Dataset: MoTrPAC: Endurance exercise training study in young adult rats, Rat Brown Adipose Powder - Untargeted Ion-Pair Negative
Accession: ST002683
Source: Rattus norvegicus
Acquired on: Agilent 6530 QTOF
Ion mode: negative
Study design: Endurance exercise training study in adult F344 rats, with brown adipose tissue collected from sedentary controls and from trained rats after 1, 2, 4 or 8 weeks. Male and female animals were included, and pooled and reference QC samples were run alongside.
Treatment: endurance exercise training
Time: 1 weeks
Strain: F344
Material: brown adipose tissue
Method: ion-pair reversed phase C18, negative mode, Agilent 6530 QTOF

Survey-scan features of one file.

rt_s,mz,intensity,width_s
483,754.009,2.2e3,5
483,622.037,2.0e3,6
484,234.959,3.0e3,6
484,825.994,2.3e3,5
487,214.181,3.7e3,12
487,766.161,2.5e3,4
490,299.006,3.7e3,24
490,381.009,3.1e3,24
491,222.952,3.8e3,22
491,383.984,2.4e3,22
493,234.976,3.1e3,22
495,161.914,3.8e3,22
495,124.984,2.7e3,19
495,306.051,2.7e3,5
496,225.927,5.1e3,23
497,219.978,4.7e3,23
498,217.003,8.1e3,24
498,143.991,3.8e3,23
499,301.980,2.9e3,26
499,349.044,2.6e3,7
500,59.014,3.7e3,17
501,134.047,4.0e3,5
501,116.929,2.6e3,21
502,434.072,9.8e3,6
502,356.104,2.5e3,6
502,243.899,2.2e3,18
502,231.944,2.0e3,13
503,354.134,4.4e3,6
503,401.899,2.1e3,12
504,358.199,2.5e3,12
506,417.067,2.4e3,8
507,420.043,4.5e3,5
507,273.996,2.1e3,4
508,321.049,5.3e3,5
509,680.113,7.4e3,6
510,682.128,1.1e4,4
510,1029.190,5.6e3,4
510,1027.174,5.5e3,5
510,513.036,5.5e3,13
510,526.027,3.6e3,11
510,668.113,3.6e3,5
510,1170.124,2.2e3,11
511,1085.148,9.8e3,9
511,707.135,5.5e3,7
511,461.997,5.3e3,9
511,507.020,4.5e3,11
511,737.082,3.6e3,10
511,670.093,2.6e3,11
511,464.973,2.6e3,10
511,749.039,2.1e3,9
511,463.993,2.1e3,8
512,1055.199,9.4e3,7
512,59.958,7.9e3,5
512,1062.666,7.4e3,8
512,368.038,7.4e3,10
512,361.074,7.1e3,8
512,1059.156,4.9e3,6
512,731.076,4.9e3,10
512,1096.101,4.7e3,9
512,1070.150,4.6e3,9
512,1073.157,4.1e3,8
512,885.625,3.9e3,7
512,61.695,3.8e3,6
512,896.617,3.7e3,8
512,59.880,3.7e3,5
512,63.453,3.4e3,6
512,899.622,3.3e3,7
512,61.616,3.3e3,5
512,61.114,3.1e3,5
512,80.564,3.0e3,5
512,61.166,3.0e3,4
512,1160.141,3.0e3,9
512,61.062,2.9e3,5
512,60.116,2.9e3,4
512,61.775,2.8e3,5
512,60.037,2.7e3,5
512,316.075,2.4e3,8
512,89.648,2.4e3,4
512,712.093,2.3e3,6
512,1054.198,2.3e3,6
512,91.793,2.3e3,4
512,62.280,2.3e3,5
512,81.870,2.1e3,5
512,518.068,2.1e3,7
512,102.172,2.1e3,4
512,63.373,2.1e3,5
512,63.293,2.0e3,5
513,793.045,7.4e3,8
513,791.087,7.4e3,9
513,78.960,6.8e3,8
513,300.107,6.8e3,6
513,211.001,5.5e3,11
513,96.970,4.3e3,8
513,709.126,4.1e3,4
513,59.802,2.9e3,5
513,672.124,2.9e3,5
513,888.633,2.9e3,8
513,606.084,2.7e3,13
513,666.108,2.7e3,6
513,124.244,2.6e3,4
513,80.506,2.5e3,4
513,60.010,2.4e3,5
513,663.135,2.4e3,4
513,61.009,2.3e3,4
513,61.220,2.3e3,4
513,459.195,2.2e3,4
513,91.886,2.2e3,6
513,63.132,2.1e3,4
513,1162.092,2.1e3,10
513,52.855,2.0e3,6
514,504.045,7.8e3,11
514,443.986,4.4e3,7
514,1086.150,3.7e3,8
514,1081.139,3.5e3,8
514,1140.106,3.2e3,8
515,794.060,8.6e3,10
515,510.062,6.4e3,12
515,325.107,5.0e3,6
515,813.073,4.6e3,10
515,1163.104,4.3e3,10
515,453.015,2.3e3,12
515,274.023,2.2e3,7
516,1169.122,4.9e3,11
516,722.194,4.6e3,6
516,450.041,4.5e3,13
516,509.994,4.5e3,17
516,1100.116,3.8e3,10
516,816.046,2.7e3,14
516,255.090,2.1e3,5
517,516.012,8.2e3,21
517,438.127,7.0e3,6
517,815.026,3.6e3,11
517,879.038,3.1e3,8
517,529.004,3.0e3,14
518,656.176,1.1e4,5
518,885.056,4.8e3,7
518,1011.311,3.1e3,9
518,532.043,2.5e3,18
518,678.158,2.1e3,5
519,394.090,7.3e3,6
519,410.046,7.1e3,4
519,546.064,3.5e3,6
520,855.227,4.2e3,7
521,600.989,3.6e3,15
522,219.978,4.0e3,22
522,130.944,3.6e3,47
523,685.966,2.3e3,21
524,217.003,5.9e3,25
524,161.914,4.5e3,22
524,381.009,2.7e3,23
526,869.213,7.6e3,6
526,299.006,2.9e3,24
527,330.061,2.4e3,5
528,222.952,2.9e3,8
531,390.135,2.3e3,7
536,143.991,3.0e3,23
536,115.921,2.2e3,11
537,225.927,3.8e3,22
537,124.984,3.5e3,22
538,326.193,2.1e3,25
539,328.045,1.0e4,5
540,582.190,6.0e3,5
541,940.198,7.5e3,4
541,980.189,6.0e3,9
541,734.067,3.3e3,6
541,962.183,3.2e3,4
541,671.076,3.2e3,9
541,740.085,3.0e3,9
541,1002.171,2.9e3,4
542,844.358,3.1e3,9
542,651.095,2.6e3,8
542,731.101,2.3e3,8
543,917.219,3.4e3,6
543,1090.752,2.5e3,6
543,306.076,2.5e3,8
544,305.069,4.0e3,6
545,667.064,6.9e3,7
545,280.159,2.4e3,25
546,1007.240,5.3e3,4
546,1195.289,3.7e3,5
546,773.197,2.6e3,6
546,657.109,2.4e3,8
547,1166.274,1.0e4,5
547,247.057,2.6e3,5
548,485.102,7.9e3,4
548,117.019,6.9e3,5
548,261.073,2.7e3,6
549,887.100,6.2e3,3
549,1098.136,6.1e3,3
549,976.199,3.3e3,4
550,938.178,5.0e3,4
550,1149.717,4.8e3,5
550,1044.197,3.7e3,5
550,1044.697,2.1e3,11
552,1045.170,7.4e3,7
552,1185.242,5.4e3,7
552,120.981,4.8e3,9
552,1151.191,4.0e3,7
552,308.005,3.9e3,9
552,974.206,3.6e3,8
552,77.039,3.5e3,6
552,883.120,3.4e3,8
552,59.563,2.7e3,5
552,988.640,2.6e3,7
552,117.334,2.3e3,5
552,54.110,2.3e3,6
552,1134.140,2.3e3,9
552,96.332,2.2e3,5
552,54.060,2.0e3,6
553,1124.519,9.3e3,6
553,1124.853,7.9e3,6
553,923.103,7.1e3,9
553,1150.690,6.9e3,7
553,939.651,6.5e3,7
553,1125.188,5.0e3,6
553,940.151,3.4e3,7
553,387.972,3.1e3,9
553,158.926,2.9e3,7
553,51.541,2.4e3,5
553,51.505,2.3e3,5
553,200.948,2.3e3,8
554,341.085,9.2e3,5
554,483.022,4.1e3,8
555,519.042,5.9e3,8
555,536.070,5.8e3,7
555,629.136,4.7e3,7
555,730.077,2.8e3,11
555,834.132,2.6e3,7
555,271.985,2.3e3,8
556,854.128,5.8e3,7
556,564.064,2.6e3,7
556,967.630,2.0e3,10
557,399.046,1.1e4,7
557,1181.674,7.0e3,5
557,881.087,6.7e3,6
557,1092.121,6.6e3,7
557,970.637,5.6e3,4
557,311.977,4.7e3,7
557,523.013,4.7e3,5
557,1076.656,4.6e3,5
557,670.049,4.3e3,7
557,768.128,3.7e3,13
557,1182.178,3.4e3,5
557,971.137,3.1e3,7
557,232.011,2.7e3,6
557,1087.147,2.4e3,5
557,198.918,2.3e3,12
557,981.629,2.1e3,5
557,1189.654,2.1e3,4
557,945.083,2.1e3,6
558,676.064,8.5e3,5
558,163.937,3.9e3,8
558,295.006,3.6e3,8
558,1114.106,3.5e3,5
558,309.954,3.2e3,12
558,903.068,3.1e3,5
558,506.041,2.5e3,6
558,1192.663,2.2e3,4
558,979.164,2.1e3,15
559,1057.190,8.7e3,6
559,1120.118,4.0e3,5
559,528.025,3.8e3,5
559,909.082,3.3e3,6
559,322.045,3.2e3,5
559,404.150,3.0e3,6
559,181.947,2.7e3,6
560,846.156,9.9e3,5
560,1048.122,5.6e3,4
560,698.117,4.7e3,5
560,1079.172,3.6e3,5
560,761.042,2.3e3,4
561,837.087,7.3e3,4
561,1009.101,6.5e3,5
561,1026.142,4.4e3,5
561,689.049,2.4e3,5
561,1031.086,2.1e3,6
562,987.119,5.0e3,5
562,622.070,4.5e3,6
562,643.117,4.4e3,5
562,820.048,3.9e3,6
562,1072.109,3.4e3,9
562,626.052,2.9e3,5
562,1179.194,2.5e3,4
563,1131.103,7.7e3,5
563,1028.146,6.2e3,7
563,1050.128,6.1e3,9
563,289.018,6.1e3,5
563,1170.124,3.6e3,5
563,1153.087,2.7e3,5
563,776.086,2.3e3,6
564,817.110,5.2e3,8
564,704.042,3.3e3,7
564,784.058,2.3e3,6
564,726.030,2.3e3,7
564,855.063,2.2e3,8
565,706.000,3.9e3,7
565,953.137,3.1e3,7
565,217.993,2.0e3,6
566,861.074,8.3e3,8
566,691.052,7.8e3,8
566,707.014,6.1e3,7
566,644.028,3.7e3,6
566,710.059,2.5e3,8
567,1142.119,4.0e3,4
567,524.112,3.5e3,5
567,798.011,3.1e3,8
567,330.045,2.6e3,6
567,1164.101,2.2e3,5
567,224.023,2.1e3,5
568,803.105,5.2e3,4
568,825.085,4.3e3,4
568,614.129,3.4e3,4
569,371.070,7.1e3,5
569,386.033,5.8e3,6
569,273.966,3.4e3,5
569,281.000,2.9e3,8
569,274.983,2.0e3,6
570,259.019,9.2e3,5
570,663.087,3.7e3,6
570,633.126,2.9e3,13
570,196.023,2.7e3,5
570,782.143,2.2e3,10
572,346.056,1.1e4,31
572,698.122,5.5e3,7
572,354.044,2.8e3,6
572,161.914,2.0e3,10
573,673.052,7.6e3,5
573,799.108,4.1e3,4
573,686.122,4.0e3,6
573,821.092,3.4e3,7
573,610.057,3.1e3,5
573,843.076,2.0e3,5
574,695.034,2.9e3,6
575,467.091,4.5e3,6
576,217.003,3.5e3,17
576,640.067,2.9e3,5
578,404.150,8.3e3,6
578,749.190,4.5e3,6
578,813.065,3.0e3,7
578,392.113,2.4e3,6
579,791.082,8.7e3,8
579,750.003,6.2e3,6
579,656.034,2.6e3,6
579,1177.066,2.5e3,6
579,905.128,2.5e3,7
579,662.050,2.4e3,5
579,511.114,2.0e3,10
580,687.050,8.3e3,6
580,1183.080,3.8e3,5
580,1155.088,3.1e3,6
580,576.075,2.5e3,5
581,788.068,7.7e3,6
581,810.049,3.6e3,5
581,834.979,3.2e3,7
581,207.015,2.3e3,7
581,832.033,2.1e3,5
582,590.091,9.8e3,9
582,1001.090,3.5e3,5
582,135.030,2.2e3,6
583,160.044,6.1e3,5
583,115.004,4.9e3,4
583,678.097,4.1e3,6
583,242.048,2.1e3,5
584,442.017,1.1e4,7
584,766.042,3.1e3,5
585,402.996,4.8e3,6
585,504.078,2.7e3,6
586,953.103,5.9e3,4
586,184.987,5.7e3,6
586,59.015,5.3e3,13
586,137.038,3.4e3,4
586,950.042,3.0e3,3
586,975.085,2.5e3,4
586,370.979,2.1e3,5
587,764.051,1.1e4,4
587,928.061,6.7e3,4
587,442.067,5.8e3,4
587,457.016,4.7e3,4
587,543.082,4.0e3,4
587,369.277,3.9e3,6
587,195.993,3.5e3,5
587,849.027,3.4e3,4
587,697.147,3.4e3,16
587,379.072,2.9e3,5
587,1100.161,2.5e3,4
587,280.159,2.4e3,19
588,282.954,2.5e3,4
589,1057.952,5.1e3,4
589,216.911,3.5e3,5
589,1079.936,3.0e3,4
589,709.112,2.6e3,5
589,692.029,2.5e3,5
590,696.144,1.1e4,14
590,670.048,4.8e3,4
591,904.017,7.4e3,4
591,1001.986,4.7e3,4
591,800.035,3.0e3,4
591,973.121,2.9e3,4
592,806.048,6.4e3,4
592,760.069,4.2e3,6
